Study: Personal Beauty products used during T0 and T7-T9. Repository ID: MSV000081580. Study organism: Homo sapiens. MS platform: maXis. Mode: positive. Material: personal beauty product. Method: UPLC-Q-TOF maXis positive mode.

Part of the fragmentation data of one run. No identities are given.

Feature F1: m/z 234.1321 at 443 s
95.085	19
98.960	19
99.128	32
109.107	19
111.116	21
116.964	23
131.002	21
137.132	21
149.018	15
151.952	19
164.988	23
168.990	14
175.036	15
177.827	26
186.987	19
188.000	100
192.009	16
197.025	20
203.169	33
209.042	15
221.229	23
232.032	16

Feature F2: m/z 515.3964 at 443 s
112.028	49
149.011	59
155.105	78
177.107	53
231.141	64
287.027	51
290.046	48
293.162	44
295.198	44
313.278	40
313.307	38
315.200	44
317.204	37
331.217	71
350.257	92
350.331	81
350.761	100
352.248	44
353.266	36
369.221	39
418.111	51
470.981	63

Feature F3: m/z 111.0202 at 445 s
83.940	79
83.986	12
87.001	75
88.002	69
92.117	31
97.025	100
99.011	58
101.009	74

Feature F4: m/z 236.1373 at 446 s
85.102	37
109.097	36
128.029	49
130.027	48
130.999	36
151.093	25
151.939	43
167.024	28
167.137	42
189.997	100
191.997	49
194.945	48
196.952	36
212.129	35
222.242	32
223.057	60

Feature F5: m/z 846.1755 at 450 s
177.115	17
225.956	19
227.045	15
231.143	15
240.241	15
285.957	17
294.236	17
313.195	16
350.255	100
350.760	21
352.235	15
397.130	15
405.250	17
448.165	15
514.273	22
515.394	30
515.898	28
516.415	15
518.040	16
663.365	15
787.968	15
808.002	25

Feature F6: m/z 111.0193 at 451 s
78.000	38
87.005	100
90.005	25
98.995	42
99.019	57
99.060	14
108.015	24
109.017	48
109.132	12

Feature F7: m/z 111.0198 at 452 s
87.003	88
98.955	65
99.013	100

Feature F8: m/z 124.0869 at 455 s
115.954	38
124.087	100

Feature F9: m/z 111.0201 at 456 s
75.077	54
87.004	74
88.003	75
88.025	100
92.949	55
96.010	79
99.009	65
109.016	81

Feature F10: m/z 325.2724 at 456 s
80.946	67
113.057	71
140.907	65
158.966	71
177.207	97
184.835	48
202.871	94
209.146	94
233.899	76
242.830	57
251.039	65
267.126	97
274.912	100
298.912	68

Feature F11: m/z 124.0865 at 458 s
100.032	30
124.087	100

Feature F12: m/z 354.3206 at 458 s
97.105	41
113.086	46
117.083	32
129.070	40
143.889	43
148.080	41
148.969	29
184.886	39
225.836	31
247.233	26
248.209	39
291.863	36
306.869	32
313.296	33
315.288	35
331.301	35
331.919	49
332.303	33
340.261	47
349.320	50
352.224	31
354.318	100

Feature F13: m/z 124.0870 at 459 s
100.030	32
124.089	100

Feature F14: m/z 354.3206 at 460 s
80.944	54
95.026	67
97.047	52
101.043	40
107.970	36
112.856	42
113.082	52
131.086	53
131.111	41
181.952	62
192.080	17
229.128	36
242.275	40
288.906	48
293.200	47
309.941	38
313.291	53
313.335	33
314.931	29
331.302	100
354.319	76

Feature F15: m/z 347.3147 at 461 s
80.949	54
111.118	35
131.936	24
133.089	50
137.129	33
151.095	100
160.194	33
161.114	15
165.161	35
169.963	22
173.875	25
176.945	18
192.116	45
259.246	39
277.061	5
305.242	21

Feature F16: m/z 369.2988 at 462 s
127.133	100
164.857	55
239.246	93
257.123	30
307.925	84
352.392	98
353.340	70
357.700	84
360.212	32

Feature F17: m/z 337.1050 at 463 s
125.028	26
200.948	18
268.926	3
277.211	11
297.148	28
303.307	23
315.991	24
321.143	21
335.252	15
337.100	100

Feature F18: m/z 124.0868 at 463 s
88.036	66
124.086	100

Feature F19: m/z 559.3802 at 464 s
112.999	4
255.071	29
354.904	39
392.248	28
409.884	46
427.184	30
484.927	20
498.260	26
507.107	24
507.285	28
514.241	23
548.966	39
556.848	23
559.377	100

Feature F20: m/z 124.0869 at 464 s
83.061	34
124.087	100

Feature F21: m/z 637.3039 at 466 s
135.127	39
165.844	44
206.966	39
226.953	32
312.966	31
337.030	69
393.083	33
394.093	48
394.882	29
419.498	36
449.141	36
468.774	39
470.790	48
471.330	33
526.166	35
543.155	30
549.222	32
551.241	31
581.240	50
635.442	31
635.607	32
637.302	100

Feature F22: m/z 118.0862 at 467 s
95.521	28
107.518	25
118.087	100

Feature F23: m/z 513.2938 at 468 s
167.069	21
170.051	12
173.001	11
183.217	13
195.151	17
209.960	14
211.068	14
312.839	19
315.284	17
329.262	18
351.765	14
371.248	12
382.323	17
387.252	13
413.183	13
439.120	14
455.337	100
456.339	20
457.342	26
471.382	12
472.219	14
513.291	33

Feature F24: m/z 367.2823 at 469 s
96.078	30
180.873	31
253.904	20
308.222	10
363.722	5
365.145	16
367.286	100

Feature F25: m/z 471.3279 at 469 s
92.958	14
186.927	22
219.123	23
239.178	25
241.153	23
334.812	17
339.107	24
345.244	31
353.778	20
383.245	28
389.218	30
396.832	19
400.818	22
409.172	21
425.325	19
426.773	24
429.245	24
430.246	26
437.214	16
445.316	18
469.377	14
471.332	100

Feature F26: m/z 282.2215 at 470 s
97.066	6
111.114	6
134.094	15
184.886	7
187.120	3
191.808	7
195.170	5
210.124	6
210.886	6
211.137	10
224.145	5
225.236	8
241.947	10
242.250	13
243.245	6
247.245	6
260.853	7
261.895	5
282.224	100

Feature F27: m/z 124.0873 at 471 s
101.031	7
124.086	100

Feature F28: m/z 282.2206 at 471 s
80.946	17
129.987	15
168.045	15
180.149	12
183.099	15
188.854	10
192.105	24
204.884	18
209.189	21
212.138	17
215.241	5
244.838	12
245.152	13
282.224	100

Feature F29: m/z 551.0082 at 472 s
95.008	53
115.076	58
120.991	46
134.094	42
168.941	58
208.901	35
251.124	36
280.887	42
289.907	42
297.093	47
331.214	45
334.670	39
337.111	35
383.202	56
438.238	43
441.511	47
473.144	48
502.841	37
527.991	100
536.987	38
537.508	42
539.515	38

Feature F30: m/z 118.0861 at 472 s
101.669	21
112.143	8
118.087	100

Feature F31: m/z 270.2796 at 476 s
98.922	23
125.130	30
206.198	31
207.209	34
217.121	41
217.968	48
228.121	40
229.221	52
270.283	100

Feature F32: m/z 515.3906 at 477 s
89.076	4
147.061	6
193.126	5
217.927	4
221.990	5
233.157	5
248.128	4
257.238	4
266.139	5
336.331	5
355.043	5
381.177	4
384.827	5
393.356	5
409.409	4
442.205	6
451.238	4
491.075	4
494.588	4
508.133	5
513.066	4
515.392	100

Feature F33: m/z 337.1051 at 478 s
185.154	26
188.005	3
202.897	28
218.861	31
224.262	21
239.243	35
252.184	14
257.008	26
308.896	21
317.225	30
320.281	19
325.138	23
337.105	100

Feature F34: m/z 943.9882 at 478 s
203.055	37
223.887	45
244.844	26
382.303	32
391.131	28
397.732	30
486.807	31
500.708	43
536.656	26
583.169	31
584.826	26
590.093	42
663.078	33
720.717	27
780.025	32
791.963	37
823.534	25
867.978	37
927.298	42
941.610	29
941.664	30
943.983	100

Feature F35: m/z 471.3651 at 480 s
180.133	8
271.193	6
341.237	12
359.243	7
426.235	7
451.195	8
469.392	17
471.363	100

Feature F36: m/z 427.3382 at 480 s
113.010	4
167.057	4
223.042	7
230.210	8
268.730	2
359.243	7
371.137	3
415.757	4
425.198	7
427.337	100

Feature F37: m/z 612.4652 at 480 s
133.080	60
177.111	100
204.918	98
215.017	100
241.246	78
250.167	97
251.083	40
252.285	52
253.771	27
271.065	35
273.844	37
308.131	30
323.219	57
405.112	65
433.299	97
559.454	80
595.081	85
595.455	18
612.471	67

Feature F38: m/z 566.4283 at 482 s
151.051	14
177.112	12
180.990	14
243.012	15
254.146	14
267.272	15
313.144	16
331.307	13
338.200	16
341.199	13
341.317	22
385.780	32
387.278	85
387.779	53
388.276	100
388.775	39
389.274	23
403.901	13
408.794	17
430.256	14
433.250	13
486.377	13

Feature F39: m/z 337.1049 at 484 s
139.148	19
211.016	19
267.887	24
296.152	19
309.928	16
335.220	18
335.255	40
337.105	100

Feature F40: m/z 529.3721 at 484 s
168.039	13
177.107	11
285.954	3
331.322	13
381.302	6
391.276	12
394.887	10
417.392	15
420.697	4
425.198	10
450.837	11
469.386	9
523.998	1
529.368	100

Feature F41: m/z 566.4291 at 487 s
95.084	29
97.103	26
171.035	19
188.101	15
212.030	18
245.025	14
247.095	16
250.265	14
254.140	18
265.141	19
267.267	46
303.308	16
341.201	16
341.303	30
356.220	17
385.775	16
387.270	100
387.775	29
388.272	53
388.790	27
389.277	17
507.285	21

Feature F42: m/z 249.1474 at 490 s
109.100	60
114.958	31
126.032	41
132.943	47
133.995	15
153.162	37
160.960	36
164.986	45
166.985	66
167.021	28
177.989	61
178.084	41
188.999	31
189.992	39
191.995	100
202.161	25
221.773	6
221.930	54
224.902	34
233.020	37

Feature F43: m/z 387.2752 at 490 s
129.059	45
131.072	44
132.069	35
144.046	17
172.095	60
185.116	42
216.921	26
237.892	31
241.020	57
268.267	26
287.121	10
307.137	53
313.278	53
316.273	23
329.237	26
341.314	28
343.301	14
367.793	26
385.225	100
385.251	50

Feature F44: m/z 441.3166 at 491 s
80.949	25
125.028	23
202.905	17
207.839	19
240.841	12
271.867	15
312.206	10
338.353	25
373.788	26
381.297	26
382.291	14
383.785	21
394.215	19
394.858	26
397.747	18
400.874	18
415.886	22
424.216	20
424.353	29
438.483	16
439.503	19
441.315	100

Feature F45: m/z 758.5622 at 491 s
89.055	33
133.092	33
161.111	31
184.889	35
224.938	27
253.112	39
352.802	23
381.295	31
409.292	27
421.341	29
448.733	31
536.927	28
612.180	23
613.278	37
674.031	51
691.510	25
697.829	28
721.506	23
724.403	26
739.695	26
743.522	35
758.569	100

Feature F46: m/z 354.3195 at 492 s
99.064	53
117.076	33
132.105	19
147.080	54
149.096	58
158.971	48
216.927	53
226.956	59
270.977	18
272.927	30
295.191	31
297.083	21
313.019	24
313.289	42
313.902	30
315.224	39
316.157	40
330.122	45
331.310	100
331.347	44
332.305	73
349.311	47

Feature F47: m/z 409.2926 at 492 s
81.015	38
85.102	49
183.077	42
191.010	37
195.073	28
199.027	34
203.021	34
206.895	28
208.918	28
218.088	44
221.081	41
258.186	34
312.136	31
345.197	34
363.194	35
366.202	35
366.358	39
381.204	30
386.220	43
387.772	32
389.203	44
409.298	100

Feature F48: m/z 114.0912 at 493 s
110.517	12
114.091	100

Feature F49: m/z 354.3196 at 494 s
79.002	17
86.107	26
89.040	17
97.099	40
99.062	19
127.090	20
147.083	16
196.222	39
241.144	17
262.220	17
288.048	16
295.287	18
310.667	21
311.084	17
329.327	20
331.304	100
332.310	15
333.295	23
340.305	18
342.771	15
349.306	33
354.319	46

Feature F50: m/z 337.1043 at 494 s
100.078	37
128.108	31
137.101	24
168.871	22
196.860	24
201.862	28
208.887	34
210.182	36
221.188	23
237.218	36
254.145	29
270.964	20
278.878	40
298.314	29
309.102	33
319.304	30
322.227	19
335.209	19
337.108	100

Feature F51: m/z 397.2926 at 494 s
154.017	22
191.979	38
259.087	32
286.761	22
291.884	20
301.906	30
315.104	27
338.119	19
355.290	43
367.211	28
369.187	23
373.815	36
374.842	28
378.867	27
379.940	44
397.291	100

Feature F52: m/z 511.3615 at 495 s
147.015	19
164.911	30
203.055	21
212.949	20
234.002	21
287.174	27
306.901	27
333.123	24
336.809	40
371.839	30
379.777	23
380.816	18
381.303	25
381.341	24
383.299	24
447.260	26
455.055	21
463.726	20
469.384	29
470.390	19
489.817	22
511.360	100

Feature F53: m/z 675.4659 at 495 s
184.886	23
218.926	20
233.030	18
284.809	20
301.212	20
337.104	17
344.322	17
382.300	25
393.265	15
394.334	16
407.196	17
425.091	25
434.886	14
479.344	16
549.274	16
602.862	19
629.458	23
630.451	27
672.479	15
673.497	20
673.913	24
675.461	100

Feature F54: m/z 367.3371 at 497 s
105.071	47
125.963	41
131.090	37
145.101	38
176.142	42
184.891	31
203.149	38
211.151	52
214.079	42
249.916	28
268.274	59
273.259	35
285.816	36
286.165	28
297.251	41
301.292	41
309.116	32
348.310	29
365.126	100
365.202	32
365.263	32
365.320	53

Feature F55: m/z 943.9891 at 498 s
156.044	34
179.997	28
254.826	28
311.231	42
391.320	28
405.829	27
464.355	45
465.358	26
481.684	32
487.078	32
502.279	31
525.268	41
665.198	27
690.606	37
813.733	28
858.515	35
863.058	27
883.865	26
904.950	39
925.881	28
940.639	35
943.990	100

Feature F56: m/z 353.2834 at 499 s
80.947	30
95.013	20
103.057	5
135.083	26
151.098	6
152.055	30
164.087	16
169.137	22
173.158	25
220.839	20
225.197	31
311.154	14
313.282	20
319.264	15
331.299	100
331.876	20
332.294	28
338.342	29
349.301	15
349.361	24
350.316	26
351.213	13

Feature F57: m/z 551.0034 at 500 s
90.981	62
207.021	53
244.854	44
249.112	53
255.843	38
265.883	48
313.297	41
329.216	68
331.974	50
346.809	46
353.266	43
383.292	53
389.136	49
433.262	54
497.282	51
527.995	44
532.005	40
537.503	42
539.492	45
542.020	46
548.836	64
549.344	100

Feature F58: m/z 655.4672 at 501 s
146.999	21
207.917	22
208.818	16
218.835	19
275.835	20
303.840	17
305.156	23
311.298	16
334.761	14
337.109	18
339.230	100
340.233	27
345.175	14
357.246	19
380.840	15
392.957	22
462.934	16
466.736	15
486.351	21
501.011	19
652.448	17
653.931	15

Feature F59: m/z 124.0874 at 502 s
123.086	23
123.952	24
124.037	34
124.087	100

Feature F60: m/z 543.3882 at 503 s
124.087	23
160.917	39
184.888	21
190.903	20
193.043	29
211.039	20
218.001	24
258.042	28
275.057	31
283.251	15
418.945	21
425.838	23
438.713	19
467.746	19
472.985	19
494.429	12
498.491	29
499.024	19
499.868	27
524.426	19
540.814	9
543.386	100

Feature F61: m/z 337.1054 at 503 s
184.171	37
218.873	32
222.808	16
245.850	23
267.155	46
269.869	32
288.876	36
293.098	44
294.915	24
296.152	30
319.880	35
335.306	50
337.105	100

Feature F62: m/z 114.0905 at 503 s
96.078	11
104.387	11
110.511	21
111.519	11
114.092	100

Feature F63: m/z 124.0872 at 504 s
80.080	5
100.036	8
124.086	100
